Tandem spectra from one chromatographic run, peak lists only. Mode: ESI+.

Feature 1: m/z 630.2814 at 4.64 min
264.1012 | 100; 265.1033 | 5; 386.1613 | 24
386.6624 | 13; 387.1632 | 3

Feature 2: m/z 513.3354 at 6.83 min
95.0340 | 6; 108.0416 | 4; 110.0572 | 5
122.0569 | 11; 151.0963 | 24; 183.0861 | 9
195.1100 | 26; 238.1650 | 17; 268.1628 | 100
269.1660 | 13

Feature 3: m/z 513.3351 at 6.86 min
95.0337 | 8; 108.0414 | 5; 110.0571 | 3
122.0566 | 12; 151.0962 | 20; 183.0866 | 10
195.1100 | 27; 238.1657 | 12; 268.1625 | 100
269.1642 | 10

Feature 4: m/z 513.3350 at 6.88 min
95.0341 | 9; 108.0407 | 5; 122.0577 | 13
151.0961 | 22; 183.0858 | 12; 195.1097 | 35
238.1655 | 11; 268.1632 | 100; 269.1685 | 9

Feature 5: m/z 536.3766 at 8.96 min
106.0258 | 42; 110.0576 | 5; 120.0401 | 4
134.0576 | 10; 177.1109 | 19; 209.1017 | 18
221.1249 | 39; 264.1804 | 16; 265.1881 | 85
266.1906 | 9; 294.1785 | 100; 295.1825 | 17
296.1934 | 6

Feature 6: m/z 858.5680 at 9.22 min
283.1687 | 4; 300.1098 | 3; 312.1587 | 43
313.1181 | 4; 313.1621 | 6; 330.1693 | 28
331.1725 | 3; 348.1795 | 7; 384.2036 | 8
397.2110 | 14; 398.2152 | 3; 399.2262 | 7
411.2263 | 5; 468.2971 | 7; 512.3106 | 43
513.3137 | 10; 555.3652 | 25; 556.3688 | 7
585.3636 | 100; 586.3664 | 29; 587.3687 | 4

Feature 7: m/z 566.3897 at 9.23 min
95.0339 | 4; 157.1454 | 5; 179.1273 | 23
211.1172 | 10; 223.1410 | 21; 244.2139 | 15
266.1958 | 10; 296.1936 | 100; 297.1967 | 8
312.1584 | 3

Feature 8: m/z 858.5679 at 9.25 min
283.1686 | 4; 300.1092 | 3; 312.1586 | 44
313.1178 | 5; 313.1609 | 6; 330.1695 | 31
331.1733 | 4; 348.1795 | 8; 384.2039 | 8
397.2113 | 15; 398.2174 | 4; 399.2271 | 6
411.2283 | 5; 439.2586 | 3; 468.2978 | 6
512.3110 | 45; 513.3137 | 11; 555.3661 | 27
556.3689 | 8; 585.3634 | 100; 586.3666 | 31
587.3680 | 5

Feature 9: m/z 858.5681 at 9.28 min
283.1680 | 4; 300.1094 | 3; 312.1582 | 47
313.1176 | 5; 313.1616 | 5; 330.1691 | 30
331.1728 | 4; 348.1794 | 7; 384.2030 | 10
397.2112 | 15; 398.2150 | 3; 399.2266 | 7
411.2272 | 5; 468.2972 | 7; 512.3109 | 46
513.3127 | 12; 555.3650 | 27; 556.3684 | 8
585.3630 | 100; 586.3657 | 30; 587.3673 | 5

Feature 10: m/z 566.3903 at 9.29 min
95.0336 | 4; 157.1456 | 6; 179.1273 | 25
211.1172 | 10; 223.1409 | 21; 244.2139 | 17
266.1958 | 10; 296.1935 | 100; 297.1966 | 8
312.1586 | 3

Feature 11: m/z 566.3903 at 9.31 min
95.0336 | 6; 108.0414 | 4; 157.1454 | 7
179.1272 | 31; 211.1171 | 13; 223.1408 | 28
227.2109 | 3; 244.2136 | 21; 266.1956 | 12
296.1935 | 100; 297.1962 | 9; 312.1586 | 5
330.1691 | 3

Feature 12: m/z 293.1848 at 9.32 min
86.0961 | 5; 95.0336 | 23; 108.0416 | 22
110.0568 | 7; 122.0570 | 17; 126.0227 | 3
136.0742 | 3; 137.0805 | 3; 150.0890 | 6
179.1276 | 100; 182.0844 | 8; 194.1148 | 6
200.0958 | 7; 211.1175 | 54; 212.2000 | 5
218.1061 | 4; 223.1409 | 94; 231.1739 | 10
234.1825 | 5; 240.1788 | 15; 249.1836 | 15
250.1475 | 9; 266.1956 | 44; 268.1584 | 8
286.1675 | 4

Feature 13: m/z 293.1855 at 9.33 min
95.0337 | 25; 108.0414 | 32; 109.0490 | 5
110.0571 | 9; 122.0567 | 21; 123.0645 | 3
136.0727 | 3; 137.0796 | 4; 150.0888 | 9
179.1272 | 100; 182.0843 | 10; 194.1161 | 4
197.1394 | 4; 200.0956 | 6; 210.1098 | 3
211.1176 | 54; 212.1999 | 4; 218.1045 | 3
223.1408 | 96; 231.1735 | 14; 234.1827 | 5
240.1781 | 16; 249.1849 | 19; 250.1474 | 8
258.1895 | 4; 266.1962 | 45; 268.1581 | 9

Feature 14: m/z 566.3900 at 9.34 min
95.0336 | 4; 157.1455 | 7; 179.1271 | 23
211.1170 | 11; 223.1409 | 20; 227.2114 | 3
244.2136 | 21; 245.2166 | 3; 266.1956 | 10
296.1935 | 100; 297.1968 | 8; 312.1581 | 4
330.1690 | 3; 555.3651 | 3

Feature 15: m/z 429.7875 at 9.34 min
73.0514 | 8; 86.0595 | 17; 88.0758 | 5
100.0754 | 8; 114.0906 | 9; 128.1067 | 6
156.1364 | 4; 157.1455 | 42; 189.1354 | 8
198.0668 | 4; 201.1590 | 4; 211.0737 | 7
212.0948 | 4; 212.2010 | 3; 225.0899 | 4
227.2113 | 17; 229.0858 | 4; 230.0576 | 6
239.1060 | 3; 243.1020 | 3; 244.2140 | 100
245.2177 | 12; 253.1238 | 4; 282.1611 | 12
283.1676 | 5; 300.1721 | 10; 301.1765 | 5
312.1583 | 30; 313.1628 | 4; 314.1513 | 5
330.1692 | 26; 348.1802 | 9

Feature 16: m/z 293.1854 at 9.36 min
86.0962 | 6; 95.0338 | 27; 108.0418 | 25
109.0494 | 4; 110.0574 | 10; 122.0567 | 21
136.0724 | 4; 137.0795 | 3; 150.0884 | 9
179.1271 | 100; 182.0842 | 10; 194.1147 | 5
197.1387 | 3; 200.0958 | 5; 211.1171 | 50
212.2006 | 4; 218.1069 | 4; 223.1409 | 92
231.1734 | 16; 234.1826 | 5; 240.1788 | 15
249.1840 | 15; 250.1472 | 6; 258.1888 | 3
266.1961 | 39; 268.1573 | 5; 286.1672 | 5

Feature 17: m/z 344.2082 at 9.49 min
208.1069 | 26; 209.0999 | 13; 217.1131 | 75
313.2028 | 100; 313.7032 | 57; 322.2078 | 11

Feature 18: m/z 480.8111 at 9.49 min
86.0602 | 5; 100.0751 | 3; 127.1107 | 5
144.1387 | 4; 157.1454 | 12; 208.1078 | 23
212.2004 | 10; 217.1134 | 61; 218.1137 | 4
227.2110 | 8; 228.1191 | 3; 244.2145 | 41
245.2175 | 7; 251.1418 | 8; 313.2025 | 100
313.7047 | 36; 314.2054 | 10; 322.2093 | 9
329.2087 | 4; 344.2089 | 42; 344.7104 | 14
345.2112 | 5; 353.2141 | 5; 414.2061 | 27
415.2086 | 7; 432.2168 | 21; 433.2199 | 6

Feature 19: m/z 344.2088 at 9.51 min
200.0936 | 6; 208.1068 | 25; 212.2005 | 8
217.1131 | 65; 313.2024 | 100; 313.7044 | 42
314.2046 | 9; 322.2086 | 10; 330.1497 | 12

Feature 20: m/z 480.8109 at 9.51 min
86.0958 | 5; 127.1120 | 4; 157.1459 | 14
208.1082 | 22; 212.2008 | 11; 217.1132 | 54
226.1179 | 4; 227.2108 | 7; 244.2140 | 42
245.2191 | 6; 251.1406 | 5; 313.2028 | 100
313.7044 | 45; 314.2044 | 11; 322.2090 | 10
329.2107 | 7; 344.2079 | 45; 344.7108 | 18
353.2122 | 5; 414.2053 | 32; 415.2079 | 7
432.2179 | 18; 433.2220 | 6

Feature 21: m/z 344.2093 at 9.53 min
208.1083 | 19; 212.2008 | 7; 217.1133 | 38
313.2025 | 100; 313.7043 | 40; 322.2087 | 9
330.1482 | 8

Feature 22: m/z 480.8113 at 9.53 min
86.0962 | 5; 157.1449 | 10; 208.1077 | 22
212.1999 | 6; 217.1134 | 62; 226.1179 | 4
227.2103 | 5; 244.2140 | 45; 245.2182 | 5
251.1408 | 5; 313.2030 | 100; 313.7040 | 39
314.2043 | 9; 322.2090 | 10; 322.7093 | 4
329.2096 | 5; 344.2085 | 48; 344.7107 | 19
345.2114 | 6; 353.2146 | 7; 414.2057 | 29
415.2081 | 6; 432.2177 | 22; 433.2185 | 5

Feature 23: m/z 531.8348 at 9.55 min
395.2322 | 100; 395.7340 | 44; 396.2354 | 14
396.7364 | 4; 404.2378 | 47; 404.7402 | 21
405.2419 | 5

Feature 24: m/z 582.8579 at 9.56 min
312.1573 | 3; 376.2601 | 4; 395.2322 | 100
395.7339 | 49; 396.2346 | 11; 404.2381 | 40
404.7397 | 18; 405.2393 | 6; 582.8574 | 50

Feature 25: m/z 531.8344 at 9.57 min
244.2149 | 4; 395.2316 | 100; 395.7336 | 47
396.2350 | 13; 404.2371 | 44; 404.7394 | 18
405.2397 | 5

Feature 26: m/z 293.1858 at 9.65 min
95.0339 | 26; 108.0417 | 23; 110.0574 | 11
122.0569 | 26; 150.0885 | 7; 179.1277 | 100
182.0841 | 15; 200.0947 | 10; 205.0759 | 13
211.1173 | 58; 218.1054 | 5; 223.1416 | 98
231.1738 | 12; 233.0703 | 7; 234.1813 | 6
240.1790 | 11; 249.1839 | 14; 250.1474 | 13
266.1958 | 51; 268.1564 | 10; 286.1715 | 7

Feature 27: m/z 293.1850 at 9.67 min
95.0336 | 29; 108.0416 | 21; 110.0579 | 7
122.0568 | 14; 150.0887 | 8; 177.1112 | 5
179.1277 | 100; 182.0846 | 9; 194.1149 | 6
200.0948 | 9; 205.0762 | 5; 211.1175 | 62
218.1054 | 5; 223.1411 | 93; 231.1735 | 9
234.1824 | 7; 240.1782 | 11; 249.1849 | 15
250.1487 | 8; 266.1956 | 40; 268.1575 | 7
286.1665 | 6

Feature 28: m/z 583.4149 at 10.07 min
95.0338 | 20; 108.0409 | 11; 110.0586 | 3
122.0566 | 10; 150.0879 | 6; 179.1272 | 41
180.1324 | 5; 194.1140 | 7; 211.1166 | 20
223.1411 | 63; 224.1454 | 7; 266.1955 | 9
280.2134 | 7; 296.1937 | 88; 297.1977 | 14
308.1933 | 4; 310.2094 | 100; 311.2122 | 18
312.1591 | 6; 330.1681 | 6; 348.1792 | 4
555.3652 | 10

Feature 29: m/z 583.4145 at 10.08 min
95.0339 | 19; 108.0413 | 13; 122.0571 | 8
124.0718 | 3; 150.0882 | 6; 179.1277 | 44
180.1319 | 6; 194.1140 | 4; 211.1174 | 20
223.1410 | 59; 224.1440 | 6; 266.1960 | 9
280.2107 | 6; 296.1937 | 94; 297.1974 | 12
310.2093 | 100; 311.2123 | 17; 555.3644 | 4

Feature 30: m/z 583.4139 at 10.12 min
95.0335 | 21; 108.0415 | 14; 122.0568 | 10
124.0723 | 3; 137.0803 | 3; 150.0888 | 6
179.1272 | 51; 180.1312 | 6; 194.1142 | 4
211.1171 | 25; 223.1408 | 63; 224.1451 | 6
266.1956 | 9; 280.2114 | 8; 296.1934 | 93
297.1963 | 14; 310.2094 | 100; 311.2120 | 16

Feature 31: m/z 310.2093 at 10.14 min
95.0335 | 24; 108.0419 | 25; 109.0478 | 4
122.0570 | 16; 124.0732 | 7; 136.0730 | 3
150.0884 | 8; 179.1271 | 98; 180.1309 | 10
194.1135 | 6; 211.1169 | 48; 212.1200 | 6
223.1409 | 100; 224.1444 | 10; 248.1968 | 10
280.2125 | 30; 310.2085 | 53

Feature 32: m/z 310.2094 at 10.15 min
95.0336 | 26; 108.0415 | 23; 122.0569 | 21
124.0731 | 7; 136.0726 | 4; 150.0892 | 7
179.1271 | 100; 180.1319 | 12; 193.1433 | 4
194.1157 | 6; 211.1169 | 54; 223.1410 | 96
224.1454 | 13; 248.1971 | 13; 280.2106 | 26
310.2086 | 62

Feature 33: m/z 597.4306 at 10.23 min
95.0335 | 11; 108.0415 | 6; 122.0571 | 4
150.0883 | 4; 179.1272 | 13; 193.1429 | 11
211.1178 | 6; 223.1410 | 18; 225.1335 | 5
237.1567 | 19; 280.2105 | 7; 310.2090 | 100
311.2116 | 14

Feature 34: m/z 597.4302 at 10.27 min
95.0341 | 13; 108.0413 | 7; 122.0570 | 6
179.1278 | 12; 193.1426 | 10; 211.1171 | 6
223.1411 | 19; 225.1342 | 7; 237.1565 | 17
238.1589 | 3; 280.2115 | 8; 296.1932 | 3
310.2094 | 100; 311.2120 | 15; 569.3805 | 3

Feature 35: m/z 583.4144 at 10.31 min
95.0333 | 23; 108.0413 | 15; 109.0481 | 3
110.0569 | 5; 122.0574 | 8; 136.0733 | 3
150.0886 | 8; 179.1271 | 44; 180.1316 | 4
193.1426 | 12; 211.1170 | 19; 223.1407 | 57
224.1442 | 7; 225.1324 | 8; 237.1560 | 21
266.1957 | 12; 280.2101 | 8; 296.1936 | 88
297.1965 | 14; 310.2093 | 100; 311.2126 | 15

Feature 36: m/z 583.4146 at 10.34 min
95.0334 | 21; 108.0414 | 12; 110.0570 | 5
122.0569 | 8; 150.0882 | 6; 179.1275 | 36
180.1315 | 4; 193.1427 | 11; 211.1171 | 19
223.1409 | 52; 224.1435 | 6; 225.1335 | 7
237.1567 | 17; 266.1964 | 10; 280.2123 | 8
296.1932 | 97; 297.1971 | 14; 310.2085 | 100
311.2119 | 17

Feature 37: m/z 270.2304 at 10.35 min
140.1068 | 5; 210.1023 | 25; 224.0797 | 8
225.1252 | 11; 238.0970 | 23; 239.1036 | 37
254.1279 | 100; 255.1330 | 8

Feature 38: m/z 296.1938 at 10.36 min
95.0334 | 22; 108.0418 | 18; 109.0483 | 4
110.0573 | 5; 122.0572 | 17; 150.0883 | 5
179.1270 | 100; 180.1310 | 10; 194.1140 | 5
210.1111 | 3; 211.1172 | 50; 212.1200 | 3
223.1409 | 77; 224.1434 | 10; 234.1810 | 6
266.1956 | 34; 267.1995 | 4; 296.1942 | 48

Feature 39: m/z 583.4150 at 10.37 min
95.0337 | 19; 108.0414 | 12; 110.0576 | 5
122.0570 | 8; 150.0882 | 5; 179.1275 | 33
180.1304 | 4; 193.1434 | 11; 194.1162 | 4
211.1180 | 18; 223.1408 | 47; 224.1437 | 5
225.1334 | 5; 237.1561 | 16; 266.1958 | 8
280.2112 | 7; 296.1933 | 95; 297.1970 | 14
310.2090 | 100; 311.2124 | 13; 555.3663 | 3

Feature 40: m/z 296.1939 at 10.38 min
95.0338 | 26; 108.0414 | 24; 109.0482 | 5
110.0568 | 7; 122.0567 | 16; 136.0733 | 4
150.0882 | 8; 179.1275 | 100; 180.1304 | 10
194.1138 | 6; 211.1172 | 52; 212.1212 | 5
223.1408 | 87; 224.1441 | 9; 234.1817 | 6
266.1955 | 40; 267.1989 | 6; 296.1942 | 48

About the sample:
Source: Burkholderia
Instrument: impact
Extract: ethyl acetate
Strain: Burkholderia cenocepacia K56-2
Time: 24 h
Medium: LB
Data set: Burkholderia trimethoprim LB
